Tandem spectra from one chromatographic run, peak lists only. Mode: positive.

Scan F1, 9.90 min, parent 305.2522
237.178/0.93
238.908/0.93
247.249/0.84
263.157/1.00
283.043/0.87
288.888/0.80
303.141/0.69

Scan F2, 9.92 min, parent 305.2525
91.054/0.68
115.073/0.60
165.171/1.00
303.138/0.69

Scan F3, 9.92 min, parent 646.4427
189.127/0.70
216.137/1.00
234.150/0.62
262.142/0.84
263.148/0.50
474.279/0.57
527.379/0.45
586.413/0.90
587.404/0.72
644.420/0.52

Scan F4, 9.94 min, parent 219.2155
109.099/0.07
111.921/0.08
135.117/0.15
165.132/0.09
179.083/0.07
217.104/1.00

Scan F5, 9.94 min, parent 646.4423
234.149/0.50
244.131/0.49
262.143/0.56
280.161/0.72
305.169/0.43
442.860/0.44
474.286/0.72
526.377/0.55
586.405/1.00
588.410/0.48

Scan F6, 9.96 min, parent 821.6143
226.952/1.00
243.953/0.53
294.935/0.69
370.207/0.55
389.202/0.53
406.186/0.56
424.967/0.51
430.919/0.68
535.886/0.57
817.031/0.52

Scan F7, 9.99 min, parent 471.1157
116.053/1.00
128.143/0.31
172.114/0.39
241.996/0.23
268.023/0.27
270.974/0.28
336.930/0.27
469.256/0.28
469.293/0.79
469.380/0.25

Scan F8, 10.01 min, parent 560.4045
140.140/0.29
173.080/1.00
203.101/0.28
236.128/0.62
308.352/0.29
388.249/0.70
448.269/0.58
493.154/0.33
500.372/0.62
515.307/0.33

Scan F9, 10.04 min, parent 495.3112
108.080/0.34
156.142/0.39
158.962/0.44
226.951/1.00
267.778/0.34
287.163/0.35
287.709/0.39
455.313/0.38
463.275/0.34
493.233/0.35

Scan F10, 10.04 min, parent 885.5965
226.952/0.04
301.145/0.03
413.265/0.33
414.270/0.10
415.270/0.03
473.103/0.07
495.299/1.00
496.303/0.25
497.308/0.08
882.527/0.03

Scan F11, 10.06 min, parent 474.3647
128.143/0.40
172.116/1.00
270.972/0.35
305.131/0.33
361.191/0.34
417.257/0.37
459.282/0.41
471.108/0.94
471.270/0.34
472.339/0.50

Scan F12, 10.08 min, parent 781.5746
153.880/0.10
300.144/0.09
301.138/0.14
391.283/1.00
392.283/0.26
413.265/0.77
413.340/0.16
414.269/0.32
777.564/0.20
778.577/0.30

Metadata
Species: Cyanobacteria
Acquired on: maXis
Preparation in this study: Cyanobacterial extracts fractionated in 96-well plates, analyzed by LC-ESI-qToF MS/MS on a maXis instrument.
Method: LC-ESI-qToF MS/MS, maXis
Dataset: Cyanobacteria
